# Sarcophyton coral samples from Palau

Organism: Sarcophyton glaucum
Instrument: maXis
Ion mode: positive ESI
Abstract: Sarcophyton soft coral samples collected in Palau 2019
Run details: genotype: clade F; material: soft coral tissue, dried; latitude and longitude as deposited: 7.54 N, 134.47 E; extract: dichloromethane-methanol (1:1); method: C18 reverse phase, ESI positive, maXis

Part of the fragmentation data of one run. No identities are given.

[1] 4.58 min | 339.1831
81.033 3
95.015 4
105.040 5
107.055 4
108.051 3
109.035 4
119.022 3
119.057 4
120.060 3
121.071 4
123.087 4
137.037 5
140.997 3
145.076 4
147.090 5
149.073 4
155.025 3
157.075 8
161.106 3
163.088 5
167.064 3
169.080 3
173.109 4
175.088 3
181.099 6
183.093 7
187.088 3
202.075 3
215.124 4
239.151 4
269.055 3
321.168 4
329.164 3
337.166 8
337.225 4
339.184 100

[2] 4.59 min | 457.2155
84.927 5
93.037 7
131.059 6
133.072 4
145.077 5
147.054 5
149.072 4
157.078 13
158.080 4
159.090 4
161.072 5
163.050 7
173.075 6
173.111 6
175.089 5
185.109 5
193.099 4
311.155 7
323.112 6
337.168 51
338.171 10
339.183 4
355.147 8
373.159 7
389.158 6
390.293 4
391.170 4
392.307 9
395.180 8
397.192 93
398.194 20
399.211 9
401.152 6
454.292 7
455.198 12
457.216 100

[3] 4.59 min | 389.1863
81.036 10
93.037 8
105.038 11
109.033 6
117.040 5
119.059 5
131.058 9
133.076 11
142.051 5
143.059 7
145.078 10
147.090 6
157.078 7
159.093 8
163.048 8
169.077 9
171.096 6
177.066 8
181.084 8
185.077 9
185.111 8
195.096 9
199.094 7
225.143 5
235.113 9
313.138 7
327.182 7
329.172 7
331.146 7
355.146 5
355.176 6
371.173 40
373.163 9
386.253 5
387.204 34
389.185 100

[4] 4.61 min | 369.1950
81.036 1
91.022 1
98.942 1
105.040 1
109.034 1
109.069 1
119.056 1
123.087 1
133.074 2
137.030 1
139.049 1
143.060 1
145.074 2
147.092 2
151.088 2
155.059 1
159.092 1
165.047 1
167.047 1
169.078 1
175.086 1
185.114 1
195.096 1
197.113 1
201.109 1
211.133 1
237.091 1
275.149 1
285.163 1
289.168 1
337.168 1
339.146 1
345.157 1
353.199 2
367.177 1
369.195 100

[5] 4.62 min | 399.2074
105.040 4
107.055 3
119.056 3
129.041 2
131.058 8
133.075 5
135.091 2
145.077 6
147.054 2
147.093 2
155.063 2
159.092 2
169.079 2
171.094 3
173.110 2
183.097 3
185.110 3
195.095 2
197.111 3
209.113 3
213.038 2
300.276 3
319.157 4
320.155 2
329.164 3
337.168 7
339.182 51
340.187 11
341.199 4
343.140 3
355.153 2
373.158 4
379.178 7
391.169 3
397.192 14
399.207 100

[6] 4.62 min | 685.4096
339.182 4
341.199 3
353.160 2
355.180 2
367.183 2
369.195 77
370.199 18
371.210 100
372.215 20
373.194 3
373.222 5

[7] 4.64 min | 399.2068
93.037 2
98.943 3
105.039 2
107.055 2
119.056 3
121.073 1
131.058 4
133.074 3
135.092 2
143.060 2
145.075 4
147.054 1
147.092 3
155.061 2
157.076 2
159.055 1
159.093 1
163.052 1
171.093 2
187.051 1
197.112 2
213.035 1
311.155 2
319.154 3
337.165 5
339.183 55
340.188 9
341.195 3
355.146 2
373.160 3
374.164 1
379.179 4
391.169 2
392.175 1
397.191 5
399.206 100

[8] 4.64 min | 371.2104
91.021 2
105.039 3
107.057 3
117.039 3
121.071 3
123.053 1
129.044 1
131.058 3
133.075 4
135.057 2
143.058 5
145.039 2
145.075 3
147.090 2
159.061 2
159.092 3
169.076 2
171.097 2
173.072 2
173.109 2
183.094 2
185.108 1
195.096 2
197.114 3
209.109 2
251.129 1
251.164 1
253.184 2
309.163 3
311.134 2
355.154 2
355.177 2
357.166 1
361.188 2
369.195 29
371.211 100

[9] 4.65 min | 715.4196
121.072 1
135.089 2
145.075 1
147.091 2
159.093 1
161.108 1
197.111 1
203.159 1
211.130 1
253.180 2
271.189 1
299.188 6
319.156 4
337.096 3
337.169 6
338.170 1
339.183 49
340.187 10
341.198 100
342.202 18
343.212 6
355.177 3
357.192 2
369.196 2
371.210 1
379.179 7
380.182 3
385.227 1
397.191 55
398.194 14
399.206 92
400.210 23
401.217 4
403.238 2
551.387 1
579.384 1

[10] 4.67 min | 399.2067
81.034 1
91.021 1
93.037 1
95.052 2
105.038 2
107.055 2
119.056 2
121.072 2
131.058 2
133.074 3
135.051 1
143.060 2
151.049 1
157.077 2
159.092 2
161.074 1
161.108 2
163.052 1
173.108 2
175.088 1
177.067 2
189.107 1
201.141 1
211.129 1
271.193 2
299.188 3
317.198 3
337.168 4
338.171 1
339.183 100
340.186 19
341.198 11
342.202 2
375.177 1
397.190 4
399.207 20

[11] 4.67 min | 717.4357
313.171 1
317.200 4
331.184 2
337.167 6
339.183 59
340.186 13
341.198 24
342.203 6
343.210 1
357.164 3
369.195 1
373.191 6
375.176 3
379.178 1
393.187 3
397.191 31
398.195 7
399.207 100
400.210 23
401.218 8
402.226 2
403.172 4
403.238 5
561.383 1
675.395 2

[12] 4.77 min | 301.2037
93.037 20
95.053 14
105.039 25
107.055 32
109.071 17
119.056 45
121.072 16
129.042 14
131.058 29
133.073 25
135.053 18
135.090 16
143.059 46
145.075 42
147.055 18
147.091 25
149.071 18
155.062 15
157.077 39
159.093 37
161.073 23
163.088 29
169.078 16
171.094 36
173.111 18
175.089 20
185.111 25
187.090 18
189.107 16
199.127 24
203.123 18
223.131 16
229.142 29
255.195 16
283.193 15
301.205 100

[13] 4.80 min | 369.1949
81.035 2
109.069 3
111.048 2
119.056 3
121.073 2
133.073 2
135.049 2
135.091 2
137.036 2
143.062 3
145.077 5
147.091 3
149.070 2
149.110 2
151.087 3
159.008 5
159.095 3
165.046 2
165.068 3
173.110 3
177.072 3
183.098 4
188.135 2
197.079 3
197.108 3
209.113 2
221.028 2
255.194 2
313.170 4
328.217 3
331.182 4
334.201 3
349.191 2
357.163 2
367.174 3
369.195 100

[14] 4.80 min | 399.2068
70.028 4
107.054 3
113.040 2
115.057 37
116.041 12
119.056 3
121.071 2
133.072 3
135.089 2
140.997 2
145.074 2
157.076 2
158.057 2
159.056 2
159.092 4
162.077 3
163.050 2
173.107 2
177.069 2
271.190 2
299.185 2
317.201 3
319.297 2
337.169 2
339.183 72
340.184 11
341.198 22
347.296 2
365.306 3
366.294 3
367.179 6
369.192 2
383.319 2
384.305 3
397.192 5
399.206 100

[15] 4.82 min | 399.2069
70.028 2
83.052 1
107.055 1
115.057 20
116.041 6
121.073 1
122.982 1
131.058 1
133.070 3
137.103 1
145.075 2
147.090 1
157.077 2
158.056 1
162.079 3
173.109 1
201.109 1
260.122 1
299.183 1
313.168 1
331.183 1
337.167 3
339.183 22
340.187 7
341.198 12
342.204 2
347.299 1
357.194 1
365.309 1
367.179 8
368.182 1
369.195 2
383.313 1
384.306 1
397.190 6
399.207 100

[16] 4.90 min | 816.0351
255.197 7
257.210 3
283.192 5
301.204 10
320.178 9
329.184 14
329.686 6
338.190 10
338.693 5
341.199 5
347.194 3
357.162 4
367.180 3
375.177 4
393.188 7
427.203 29
428.207 6
479.295 12
479.797 10
480.298 4
488.301 23
488.804 17
489.304 7
495.302 3
496.299 4
496.801 3
497.306 100
497.808 63
498.310 28
498.811 7
499.309 5
657.386 13
658.388 7
663.402 4
675.395 16
676.400 7

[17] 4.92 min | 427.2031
93.036 2
95.053 4
105.039 3
107.055 4
109.069 3
119.057 3
121.037 2
121.073 3
131.058 3
133.073 4
145.076 5
147.056 3
147.090 3
155.060 3
157.076 4
159.092 6
169.077 3
171.095 4
173.074 2
183.096 2
185.111 3
197.110 3
199.127 2
203.085 4
211.130 5
239.163 5
267.161 4
271.192 2
323.185 2
367.179 100
368.182 20
369.189 6
371.210 5
377.310 3
395.323 3
427.203 61

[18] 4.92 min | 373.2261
91.022 2
93.038 2
105.037 1
107.054 2
119.058 1
131.057 2
133.037 1
133.072 2
137.068 2
142.052 3
144.068 1
145.076 7
147.090 2
157.077 4
159.093 2
169.078 2
183.096 3
195.086 2
197.110 3
199.126 2
201.030 4
201.108 2
203.083 1
204.090 2
211.128 3
213.145 2
253.181 2
271.190 1
297.172 3
313.168 4
313.206 4
314.173 2
355.178 1
370.195 2
371.210 24
373.227 100

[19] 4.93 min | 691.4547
339.178 1
341.198 7
342.201 2
343.215 2
355.180 2
357.193 1
359.245 2
369.194 4
370.198 4
371.211 36
372.182 3
372.213 9
373.193 27
373.226 100
374.194 8
374.230 22
375.233 4
688.393 4
689.403 6

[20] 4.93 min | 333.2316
81.035 10
93.037 11
105.038 25
107.055 16
109.070 13
119.056 25
121.072 17
131.057 15
133.075 18
135.088 9
137.069 14
143.058 12
145.074 25
147.091 19
149.071 18
157.076 22
159.093 20
161.072 12
163.089 15
165.068 100
166.072 14
169.078 14
171.095 14
173.073 12
173.111 12
175.089 13
177.069 17
181.082 9
183.095 11
185.110 15
187.091 10
189.068 15
199.128 12
203.087 28
205.101 10
227.125 10

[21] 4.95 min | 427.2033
81.035 5
95.053 4
105.041 3
107.055 4
109.072 4
119.057 7
121.073 3
123.089 6
131.057 6
133.075 6
135.088 5
137.071 3
145.076 11
147.092 4
149.106 4
157.078 6
159.094 5
161.110 3
163.052 4
163.088 4
169.079 4
189.104 3
199.128 3
203.086 3
213.148 3
219.120 6
253.179 3
269.183 3
329.224 7
367.179 100
368.182 23
369.189 9
371.213 8
395.323 4
425.241 3
427.203 70

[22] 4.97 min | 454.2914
108.025 4
121.033 5
124.008 1
145.075 1
152.044 7
159.094 1
166.060 4
233.170 2
236.145 2
289.234 1
290.245 4
291.251 1
306.224 2
319.250 10
320.255 2
360.277 2
374.294 10
375.179 1
375.299 4
376.276 1
390.291 100
391.293 28
392.300 6
395.206 1
397.188 2
439.267 4
441.273 1
454.291 63

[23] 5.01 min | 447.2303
107.053 2
119.055 1
121.072 3
123.088 2
131.059 2
133.075 1
135.089 2
143.058 2
147.089 2
149.107 2
157.079 2
159.095 2
161.108 4
175.126 3
227.164 2
269.213 4
287.223 5
305.128 1
325.206 2
341.168 2
343.186 2
371.183 10
371.205 8
372.210 2
375.172 1
385.161 2
385.228 5
387.200 3
387.237 2
389.193 3
401.161 2
407.199 1
415.204 4
445.250 4
445.300 2
447.229 100

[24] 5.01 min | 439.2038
105.039 3
119.056 4
131.058 4
133.074 3
143.060 3
145.075 5
147.093 2
157.078 4
159.093 3
163.050 2
168.068 2
169.078 4
171.093 2
181.079 2
183.096 4
195.096 6
199.088 2
199.127 2
209.114 4
210.120 2
215.086 3
251.165 6
269.175 3
279.162 2
297.172 4
319.155 9
320.157 2
361.156 2
377.201 9
378.202 2
379.179 100
380.182 25
381.188 4
437.189 2
437.226 5
439.203 51

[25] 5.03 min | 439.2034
105.038 2
119.056 2
121.072 2
133.074 3
143.061 2
145.077 3
147.093 2
155.061 2
157.077 5
159.094 3
168.067 1
169.078 3
171.094 2
181.079 2
183.095 3
195.096 2
197.113 2
209.113 3
211.132 2
215.084 3
223.130 2
251.164 2
279.160 1
297.175 3
319.156 8
335.189 2
361.151 5
362.157 2
377.201 8
378.203 2
379.179 100
380.184 25
381.189 5
397.191 2
437.224 4
439.204 59

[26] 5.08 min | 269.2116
93.037 21
105.039 47
107.054 34
119.056 34
129.041 23
131.058 51
133.074 30
135.090 19
143.060 52
145.075 65
147.090 41
155.060 26
157.077 81
158.084 21
159.092 68
161.109 22
169.078 28
170.085 23
171.093 95
173.109 51
183.095 33
184.103 17
185.110 42
186.199 21
187.127 26
197.112 25
199.128 78
211.128 32
213.144 65
214.152 18
225.145 31
226.152 18
227.161 32
239.161 18
267.196 23
269.213 100

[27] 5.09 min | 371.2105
69.029 1
81.034 1
84.994 11
85.999 1
93.036 2
105.038 2
107.055 2
131.057 2
132.074 1
133.041 2
133.076 1
142.056 1
147.051 2
155.060 2
157.077 1
165.067 2
171.091 1
183.095 2
187.126 1
188.031 1
193.096 2
197.110 1
203.047 6
224.097 1
253.177 2
257.111 1
277.128 1
313.226 2
321.096 1
321.130 1
329.125 1
341.206 1
355.176 9
358.168 3
369.195 36
371.210 100

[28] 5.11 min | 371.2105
81.034 2
84.994 7
93.036 2
98.943 2
104.075 2
105.038 3
109.070 2
119.055 2
123.052 4
131.056 3
133.074 4
144.073 3
145.075 5
147.090 3
149.072 3
157.078 2
159.090 3
175.125 2
179.065 2
185.111 3
195.102 3
197.080 3
199.128 2
201.069 2
203.051 2
203.090 2
209.111 3
235.135 2
253.183 5
313.164 2
313.221 2
328.219 2
358.170 2
369.156 2
369.195 42
371.211 100

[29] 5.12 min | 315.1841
91.021 32
93.037 42
105.038 64
107.055 47
117.041 26
119.056 68
121.035 30
121.073 46
131.058 59
133.074 100
135.053 48
135.090 28
143.058 48
145.075 64
147.054 34
147.091 65
155.061 33
156.068 25
157.077 68
159.056 28
159.092 67
161.071 42
163.052 38
169.078 46
171.094 66
173.074 28
173.109 40
175.089 41
181.079 33
183.094 38
185.074 26
185.111 35
187.090 40
197.113 34
201.107 30
211.128 37

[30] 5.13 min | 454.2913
94.006 2
107.016 1
152.044 7
166.060 1
178.111 8
191.120 3
193.100 1
196.123 1
206.142 2
236.145 4
290.246 3
291.246 1
319.249 6
320.210 2
320.254 2
374.295 6
375.296 2
376.277 2
390.290 100
391.293 28
392.297 5
439.269 4
454.291 65

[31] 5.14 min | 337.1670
93.036 2
104.076 2
107.055 6
109.069 4
119.058 2
121.034 4
123.051 3
130.058 2
133.074 4
135.089 2
143.059 2
145.077 3
146.075 2
149.072 4
151.045 3
155.060 4
159.090 3
161.071 3
161.110 2
165.066 5
167.080 2
168.071 2
169.079 4
172.096 2
173.114 3
183.094 3
187.125 3
191.123 2
196.071 3
214.898 2
227.165 2
232.913 2
277.130 2
308.940 2
335.170 2
337.167 100

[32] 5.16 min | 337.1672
83.051 6
91.020 7
93.037 8
95.016 5
95.055 4
96.025 5
107.053 14
109.070 11
111.051 7
121.035 4
133.074 15
135.055 5
145.078 12
147.058 5
147.092 7
149.110 8
151.088 12
155.063 5
159.095 6
161.070 5
165.074 5
165.104 7
170.085 9
173.112 8
177.105 9
195.055 5
197.113 8
201.106 5
214.898 5
217.149 7
232.914 5
263.105 4
277.161 5
282.942 5
335.212 7
337.168 100

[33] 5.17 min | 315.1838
91.021 50
93.037 59
95.054 37
105.038 100
107.054 82
119.056 78
121.072 64
131.058 53
133.074 98
135.053 49
143.058 70
145.076 90
147.091 66
149.071 40
155.061 47
157.076 67
159.093 70
161.072 70
161.110 41
163.051 70
169.079 57
171.092 64
173.074 36
173.109 57
175.091 36
177.071 40
181.079 33
183.094 65
185.112 45
187.127 33
189.106 37
197.112 57
199.129 32
201.107 36
209.113 33
211.129 42

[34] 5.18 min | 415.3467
70.028 20
83.051 2
87.058 1
95.053 1
97.043 4
97.068 2
98.029 1
112.045 2
113.041 4
114.025 1
115.057 100
116.041 41
117.044 2
121.073 2
133.070 10
135.088 2
141.040 7
157.074 1
158.057 6
159.054 3
159.092 1
265.237 2
282.266 1
333.316 2
334.302 1
337.311 1
361.313 6
362.317 1
379.323 8
380.310 10
381.313 2
397.336 6
398.321 8
399.324 2
415.346 4

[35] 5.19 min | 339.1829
105.039 3
107.054 1
109.036 1
117.039 1
123.087 2
131.058 1
133.075 1
135.094 1
147.013 1
147.093 1
149.071 2
155.064 1
157.079 1
159.052 1
159.091 1
161.070 1
161.110 1
163.053 1
169.074 1
171.093 2
175.087 1
185.107 1
186.905 1
187.126 1
195.093 1
197.112 1
203.123 1
209.081 1
280.928 1
285.173 1
291.111 1
337.170 5
337.211 1
337.245 1
339.182 100

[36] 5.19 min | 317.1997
81.034 37
91.021 39
93.037 41
105.039 82
107.055 81
119.056 80
121.036 33
121.073 54
129.041 33
131.059 81
133.073 95
135.054 53
135.089 52
143.060 74
145.076 100
147.055 39
147.091 69
149.070 45
155.060 51
157.076 69
159.091 73
161.072 48
161.109 44
163.087 33
169.079 45
171.094 77
173.074 38
173.111 37
175.090 31
183.094 41
185.111 50
195.097 32
197.111 40
199.127 39
211.128 38
213.144 37

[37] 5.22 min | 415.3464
70.028 22
93.038 3
97.043 3
97.068 3
98.028 3
113.042 5
115.057 100
116.041 42
116.061 6
117.044 3
119.057 4
133.070 12
135.092 2
141.042 7
145.076 4
157.077 3
158.057 9
159.055 4
171.094 3
173.109 3
181.078 3
183.094 3
195.097 2
243.120 4
251.165 3
282.265 3
353.202 3
355.176 3
361.310 7
379.323 12
380.309 9
381.313 3
397.337 13
398.320 8
399.326 2
415.346 9

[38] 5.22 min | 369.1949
81.034 1
91.019 2
93.037 4
105.039 2
108.063 2
119.055 2
121.072 2
123.086 2
129.039 2
131.057 2
135.089 2
137.107 1
141.043 2
143.056 3
147.091 2
157.076 1
161.071 3
163.055 3
165.044 1
165.066 2
165.107 2
169.079 1
173.107 2
175.127 2
178.070 2
181.073 2
197.114 2
203.066 1
205.093 1
217.081 4
263.084 1
271.186 2
309.180 2
327.158 1
367.177 2
369.195 100

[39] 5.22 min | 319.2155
91.020 54
93.037 56
95.053 35
105.038 88
107.054 72
109.034 35
109.070 44
119.057 100
121.072 70
131.058 77
133.073 81
135.053 42
135.090 46
143.059 80
145.076 93
147.055 54
147.092 74
149.071 59
151.050 39
157.077 80
159.057 41
159.092 86
161.073 40
163.088 70
169.079 47
171.094 60
173.110 47
175.089 34
183.094 43
185.111 44
199.129 49
201.108 45
203.122 37
223.131 42
255.195 41
301.204 47

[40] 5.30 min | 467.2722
119.056 1
135.049 1
159.094 1
171.020 1
194.107 6
195.109 1
226.100 1
262.176 2
263.179 1
319.212 12
320.218 3
321.222 1
381.195 1
388.174 1
465.254 2
467.272 100
